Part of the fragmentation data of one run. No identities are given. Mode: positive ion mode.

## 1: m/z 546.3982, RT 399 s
104.1067 = 404; 105.1101 = 97; 124.9996 = 22; 133.0858 = 48; 165.0910 = 26; 184.0732 = 1000; 185.0768 = 272; 186.0774 = 88
247.2053 = 29; 291.2316 = 44; 527.3323 = 134; 528.3349 = 50

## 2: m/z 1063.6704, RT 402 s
104.1068 = 569; 124.9997 = 30; 184.0733 = 1000; 258.1101 = 28; 483.2483 = 32; 484.2525 = 32; 485.2539 = 22; 502.3292 = 84
520.3398 = 409; 526.3290 = 80; 544.3395 = 387

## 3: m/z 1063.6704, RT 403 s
502.2836 = 136; 520.2855 = 847; 521.0585 = 23; 526.2915 = 156; 534.3052 = 53; 542.2749 = 48; 543.3055 = 87; 544.2874 = 1000
558.3096 = 59; 623.3507 = 239; 647.3528 = 242

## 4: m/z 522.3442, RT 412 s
104.1067 = 392; 105.1100 = 130; 184.0732 = 1000; 185.0769 = 351; 186.0776 = 233; 457.4033 = 58; 458.4081 = 45; 461.2044 = 101
467.3877 = 26; 468.3908 = 29; 485.3960 = 28; 486.4022 = 38; 503.3295 = 21; 503.4068 = 25; 504.3345 = 95; 522.3449 = 209

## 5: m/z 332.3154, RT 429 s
74.0748 = 45; 118.1229 = 52; 122.0508 = 680; 244.2424 = 27; 271.2569 = 25; 284.2576 = 1000; 296.3694 = 33; 314.2997 = 494

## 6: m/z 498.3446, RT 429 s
184.0383 = 726; 185.0696 = 249; 186.0405 = 58; 479.3582 = 1000; 480.3510 = 261

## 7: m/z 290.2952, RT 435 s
70.0972 = 50; 88.0759 = 190; 89.1120 = 68; 106.0810 = 1000; 107.0753 = 340; 271.2730 = 149

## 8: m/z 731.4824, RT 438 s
184.0674 = 240; 255.2879 = 103; 285.2489 = 68; 309.1621 = 43; 351.2903 = 77; 382.1359 = 60; 382.9265 = 43; 399.3909 = 42
433.3821 = 46; 518.2907 = 74; 520.3037 = 83; 543.5280 = 58; 544.3725 = 60; 546.4285 = 42; 569.2825 = 66; 615.5331 = 45
619.5281 = 46; 628.6290 = 79; 629.3273 = 46; 633.5358 = 262; 645.8142 = 46; 649.0884 = 60; 668.3139 = 194; 670.5925 = 85
671.5032 = 188; 672.5676 = 164; 673.6307 = 1000; 687.5233 = 141; 689.0928 = 53; 693.3818 = 127; 695.3148 = 306; 699.4736 = 102
712.3734 = 100; 713.5317 = 814; 714.5851 = 233; 715.4069 = 68

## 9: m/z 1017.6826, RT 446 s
104.1068 = 164; 124.9998 = 21; 184.0733 = 1000; 185.0768 = 22; 478.3297 = 55; 496.3402 = 302; 497.3427 = 38; 522.3558 = 72

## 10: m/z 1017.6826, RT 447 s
478.3029 = 177; 496.3154 = 1000; 504.3168 = 126; 510.3401 = 84; 519.3273 = 36; 520.3214 = 46; 521.5195 = 58; 522.3342 = 968
536.3250 = 54; 625.4348 = 324; 679.3662 = 67; 958.6395 = 24

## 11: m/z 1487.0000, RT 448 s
104.1068 = 334; 184.0733 = 498; 478.3291 = 141; 496.3398 = 1000

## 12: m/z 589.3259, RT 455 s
279.2187 = 29; 280.9090 = 30; 289.1941 = 25; 291.2236 = 29; 293.3061 = 31; 307.1747 = 43; 309.1337 = 102; 310.9826 = 47
317.2657 = 33; 334.3541 = 25; 335.1472 = 38; 337.2532 = 60; 339.3134 = 126; 411.1222 = 39; 431.4184 = 24; 441.3067 = 38
445.3161 = 40; 461.3069 = 38; 473.3160 = 27; 487.4304 = 25; 493.3265 = 24; 518.5825 = 29; 523.0884 = 24; 529.4925 = 59
530.3206 = 41; 531.2393 = 580; 544.0331 = 58; 545.2513 = 62; 553.1873 = 111; 557.4749 = 77; 558.4784 = 29; 561.4723 = 26
562.5106 = 35; 570.4372 = 299; 571.3843 = 1000; 572.4890 = 73

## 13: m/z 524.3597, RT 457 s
184.0860 = 222; 185.0515 = 68; 505.3164 = 1000; 506.2722 = 160

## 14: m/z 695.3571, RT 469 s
96.0978 = 183; 105.0858 = 178; 114.0464 = 178; 184.0726 = 991; 188.1663 = 228; 195.0212 = 190; 229.8871 = 161; 235.8536 = 157
312.0655 = 203; 399.0623 = 215; 445.8223 = 230; 460.4151 = 182; 465.2590 = 206; 531.4473 = 199; 594.3334 = 177; 639.3502 = 1000

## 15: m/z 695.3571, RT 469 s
184.0966 = 461; 185.1023 = 75; 307.3500 = 127; 308.2588 = 86; 353.0606 = 68; 439.2142 = 97; 475.4199 = 188; 506.5475 = 78
507.3574 = 88; 549.7839 = 68; 555.3179 = 103; 571.5320 = 207; 573.4907 = 64; 575.6223 = 124; 579.1629 = 67; 592.1838 = 165
597.4276 = 107; 610.2803 = 107; 613.2638 = 155; 621.4554 = 99; 633.4163 = 74; 635.3412 = 308; 636.5302 = 119; 637.4575 = 280
638.5222 = 113; 639.3851 = 1000; 651.6166 = 75; 653.4691 = 76; 658.7834 = 76; 659.3928 = 93; 663.5882 = 72; 676.6913 = 229
677.5355 = 659; 678.5121 = 319; 682.7846 = 80; 686.7132 = 81

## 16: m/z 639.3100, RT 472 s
259.1687 = 42; 260.1726 = 38; 337.0255 = 26; 338.0262 = 27; 359.2170 = 109; 361.2342 = 23; 393.0870 = 42; 394.0887 = 83
395.0909 = 70; 471.1241 = 25; 525.1802 = 21; 526.1827 = 140; 527.1860 = 286; 582.2453 = 232; 583.2484 = 1000; 621.4440 = 67

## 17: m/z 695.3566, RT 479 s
184.1197 = 533; 270.3014 = 83; 307.3057 = 328; 317.3367 = 64; 325.2232 = 234; 397.2723 = 61; 413.4747 = 87; 506.3412 = 146
523.3768 = 74; 525.3456 = 63; 527.7019 = 62; 529.3854 = 73; 532.3058 = 88; 533.3638 = 188; 539.1362 = 61; 544.3945 = 84
546.3479 = 66; 573.5065 = 96; 575.3936 = 83; 589.6650 = 65; 619.5660 = 77; 633.4228 = 75; 634.4915 = 60; 635.4802 = 249
636.6155 = 135; 637.4367 = 290; 638.4279 = 84; 639.4254 = 1000; 652.6207 = 60; 656.4686 = 67; 657.5179 = 76; 664.6855 = 91
665.5605 = 93; 676.4395 = 238; 677.4691 = 915; 678.6111 = 366

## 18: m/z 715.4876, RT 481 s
283.2945 = 92; 311.2062 = 68; 325.2047 = 237; 343.1959 = 86; 363.3716 = 65; 400.8909 = 68; 455.0676 = 66; 472.3480 = 74
477.1109 = 69; 479.3009 = 80; 502.4333 = 64; 525.4784 = 64; 533.3246 = 75; 565.3632 = 94; 570.4526 = 197; 575.1766 = 95
580.5578 = 60; 594.5227 = 69; 595.5273 = 127; 599.5331 = 55; 617.4532 = 217; 630.3271 = 94; 638.6069 = 145; 639.5352 = 55
651.4374 = 81; 655.3737 = 1000; 656.3947 = 418; 657.4367 = 768; 658.2406 = 251; 670.2948 = 50; 671.4521 = 114; 679.3881 = 320
683.4180 = 187; 696.7585 = 117; 697.4291 = 757; 698.4817 = 571

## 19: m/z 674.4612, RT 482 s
489.2552 = 77; 527.3079 = 122; 544.6881 = 135; 545.3199 = 1000; 583.3817 = 208; 599.6954 = 34; 600.7444 = 155; 601.3749 = 920
602.4401 = 28; 614.3749 = 22; 615.3687 = 44; 639.4552 = 286; 655.4969 = 36; 657.2335 = 800; 671.5046 = 25; 674.4534 = 63

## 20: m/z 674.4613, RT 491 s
104.1069 = 234; 133.0846 = 79; 134.0882 = 48; 164.9204 = 74; 172.1083 = 49; 184.0732 = 1000; 202.9935 = 46; 206.9798 = 37
206.9937 = 39; 293.1256 = 53; 307.1355 = 37; 375.1804 = 57; 393.1600 = 47; 394.1536 = 58; 396.9379 = 40; 402.9608 = 43
445.2712 = 76; 547.5278 = 56; 671.3761 = 323; 672.3817 = 605

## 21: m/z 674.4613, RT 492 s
183.9808 = 97; 393.1397 = 26; 394.1936 = 22; 459.4010 = 21; 461.3848 = 28; 489.2806 = 51; 504.3195 = 32; 527.3542 = 102
532.4495 = 24; 533.3442 = 29; 534.4755 = 38; 545.2023 = 1000; 583.4739 = 162; 589.4456 = 71; 600.2707 = 106; 601.3245 = 835
602.6694 = 32; 614.3625 = 88; 615.3312 = 104; 616.4875 = 48; 631.2817 = 38; 638.6252 = 25; 639.5004 = 335; 655.8452 = 131
656.6391 = 466; 657.4401 = 985; 671.3754 = 118; 672.4448 = 72

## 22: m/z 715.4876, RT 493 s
184.0724 = 54; 283.2358 = 169; 284.2561 = 104; 289.9571 = 40; 375.1411 = 48; 383.1474 = 47; 411.2922 = 41; 527.2728 = 68
528.8080 = 41; 545.4498 = 38; 550.2932 = 57; 570.5340 = 60; 573.3712 = 37; 585.3473 = 44; 591.6917 = 48; 594.6021 = 49
595.4347 = 123; 600.1761 = 52; 612.2932 = 66; 617.5428 = 139; 630.4899 = 177; 633.4707 = 37; 639.5342 = 49; 641.7177 = 44
654.2800 = 36; 655.4035 = 632; 656.5904 = 128; 657.4044 = 1000; 659.5732 = 58; 677.5143 = 81; 679.3885 = 255; 680.5479 = 46
683.5630 = 75; 696.6296 = 186; 697.6079 = 593; 698.6311 = 224

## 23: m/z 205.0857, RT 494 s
90.9668 = 1000

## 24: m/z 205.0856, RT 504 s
138.8544 = 790; 138.8598 = 836; 164.8820 = 1000; 174.8957 = 977

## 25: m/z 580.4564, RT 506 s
221.1881 = 27; 263.2220 = 35; 265.1324 = 53; 321.1959 = 1000; 377.4083 = 27; 389.3282 = 134; 390.3506 = 44; 398.2303 = 356
403.3593 = 103; 404.3556 = 39; 407.3041 = 218; 408.3353 = 68; 421.3505 = 114; 422.3298 = 34; 435.3798 = 27; 525.4194 = 25
543.4527 = 99; 544.4542 = 37; 561.4836 = 589; 562.4565 = 318; 571.1152 = 40

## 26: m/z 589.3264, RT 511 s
184.0903 = 57; 283.3078 = 27; 291.1661 = 30; 295.2437 = 26; 307.2772 = 42; 308.1634 = 35; 309.1815 = 230; 311.1978 = 26
317.3201 = 23; 339.2565 = 48; 364.8989 = 34; 401.3244 = 24; 449.4402 = 26; 457.3189 = 36; 469.4018 = 32; 473.5134 = 24
485.2992 = 46; 489.4332 = 53; 503.3299 = 47; 504.3882 = 85; 517.2930 = 39; 529.3294 = 151; 530.4299 = 126; 531.4088 = 218
535.4531 = 62; 543.4503 = 35; 545.4392 = 51; 553.3243 = 237; 556.4334 = 38; 557.4018 = 103; 559.7267 = 38; 561.4055 = 31
569.6456 = 54; 570.5004 = 196; 571.4357 = 1000; 572.3691 = 64

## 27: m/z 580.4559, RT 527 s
171.0970 = 20; 185.0844 = 35; 263.2239 = 23; 265.1593 = 69; 304.2947 = 20; 321.2118 = 1000; 377.4119 = 72; 378.3628 = 24
389.3215 = 57; 391.4134 = 50; 398.2363 = 21; 403.3374 = 70; 404.3660 = 28; 407.4420 = 77; 408.4307 = 29; 421.3835 = 88
422.4024 = 31; 435.4789 = 27; 543.5298 = 71; 544.5179 = 39; 561.4993 = 592; 562.4926 = 323; 571.1251 = 89

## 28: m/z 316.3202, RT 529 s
70.0982 = 48; 71.0951 = 60; 106.0677 = 1000; 134.0670 = 161; 256.2638 = 197; 270.1670 = 24; 297.2786 = 24; 298.3383 = 184
299.1717 = 28

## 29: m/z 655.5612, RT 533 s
101.1223 = 38; 119.0852 = 49; 120.8952 = 46; 139.8502 = 44; 187.0094 = 34; 187.0154 = 35; 190.1519 = 35; 197.0915 = 43
270.2182 = 42; 301.2116 = 355; 329.2041 = 35; 331.0643 = 39; 373.1659 = 202; 374.1916 = 99; 375.1837 = 1000; 377.1992 = 94
387.8397 = 45; 426.8106 = 37; 521.3663 = 58

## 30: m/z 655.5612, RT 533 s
301.1514 = 65; 373.2403 = 100; 374.1978 = 149; 375.1435 = 1000; 377.1576 = 57; 393.3062 = 25; 437.3865 = 29; 495.5818 = 24
520.4492 = 29; 521.4147 = 85; 524.3674 = 75; 547.5261 = 31; 573.4315 = 27; 579.5042 = 34; 581.1605 = 23; 595.5327 = 31
596.2147 = 25; 597.4659 = 116; 599.2435 = 66; 637.4288 = 149; 638.3277 = 26

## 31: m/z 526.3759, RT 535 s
184.1416 = 264; 185.1031 = 73; 507.4270 = 1000; 508.2557 = 168

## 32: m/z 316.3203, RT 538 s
106.0847 = 1000; 134.1076 = 71; 256.3013 = 150; 298.2122 = 197

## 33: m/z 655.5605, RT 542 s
104.1064 = 88; 184.0736 = 161; 225.0881 = 50; 301.2112 = 80; 344.4141 = 57; 357.1796 = 58; 373.1657 = 182; 374.1864 = 74
375.1833 = 1000; 380.0978 = 50; 389.7095 = 64; 404.2130 = 64; 422.4260 = 50; 474.4846 = 55; 524.3693 = 257

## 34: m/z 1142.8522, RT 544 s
337.3611 = 39; 370.4029 = 28; 371.3304 = 51; 487.2653 = 94; 506.4354 = 75; 524.4209 = 642; 546.3555 = 1000; 547.2482 = 37
548.5091 = 34; 580.2731 = 30; 648.6695 = 25; 802.5031 = 41; 826.4373 = 51; 862.6541 = 148; 1039.4744 = 38; 1059.8152 = 28
1069.6943 = 25; 1100.6954 = 23; 1104.6296 = 50; 1106.5737 = 99; 1134.5171 = 24

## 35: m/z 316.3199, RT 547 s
88.0898 = 87; 106.0790 = 347; 134.1203 = 55; 256.2499 = 78; 298.2672 = 127; 316.3241 = 1000

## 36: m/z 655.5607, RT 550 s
138.9353 = 28; 172.9909 = 34; 216.0529 = 39; 230.0710 = 30; 299.8311 = 25; 352.9287 = 27; 357.7283 = 25; 373.1652 = 226
374.1909 = 83; 375.1832 = 1000; 393.1967 = 66; 415.1700 = 26; 430.4416 = 28; 438.9735 = 28; 458.3503 = 32

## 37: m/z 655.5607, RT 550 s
339.1255 = 24; 372.3201 = 34; 373.1490 = 153; 374.2463 = 133; 375.1323 = 1000; 393.1255 = 40; 597.4014 = 38; 599.3331 = 28
637.3582 = 173

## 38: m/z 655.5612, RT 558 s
97.1303 = 59; 119.0877 = 58; 140.1461 = 59; 176.8368 = 64; 187.9134 = 60; 205.0716 = 62; 237.9176 = 66; 373.1647 = 161
374.1893 = 113; 375.1835 = 1000; 543.2628 = 55

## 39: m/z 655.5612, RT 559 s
256.1945 = 22; 335.3542 = 27; 352.7714 = 25; 373.2224 = 166; 374.2561 = 90; 375.1478 = 1000; 377.0976 = 33; 454.2712 = 27
492.1948 = 33; 504.9660 = 23; 520.3670 = 41; 521.3423 = 40; 532.4258 = 21; 570.3248 = 22; 579.4721 = 35; 597.4155 = 106
599.4852 = 33; 619.5500 = 48; 620.3770 = 21; 637.1687 = 212; 637.8061 = 24

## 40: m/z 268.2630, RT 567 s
86.9556 = 148; 101.1356 = 79; 136.1121 = 127; 164.1775 = 65; 169.2108 = 75; 172.1764 = 132; 193.0860 = 168; 194.2298 = 187
209.1272 = 323; 223.1984 = 199; 240.1375 = 100; 250.1551 = 1000; 251.1863 = 377

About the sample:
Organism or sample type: Homo sapiens
Preparation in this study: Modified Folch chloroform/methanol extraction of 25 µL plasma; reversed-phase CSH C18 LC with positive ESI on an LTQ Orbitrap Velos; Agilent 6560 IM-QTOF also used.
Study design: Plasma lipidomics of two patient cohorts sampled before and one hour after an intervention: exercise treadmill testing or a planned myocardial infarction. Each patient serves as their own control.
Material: plasma
Method: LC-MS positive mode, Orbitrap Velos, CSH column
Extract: modified Folch chloroform/methanol
Dataset: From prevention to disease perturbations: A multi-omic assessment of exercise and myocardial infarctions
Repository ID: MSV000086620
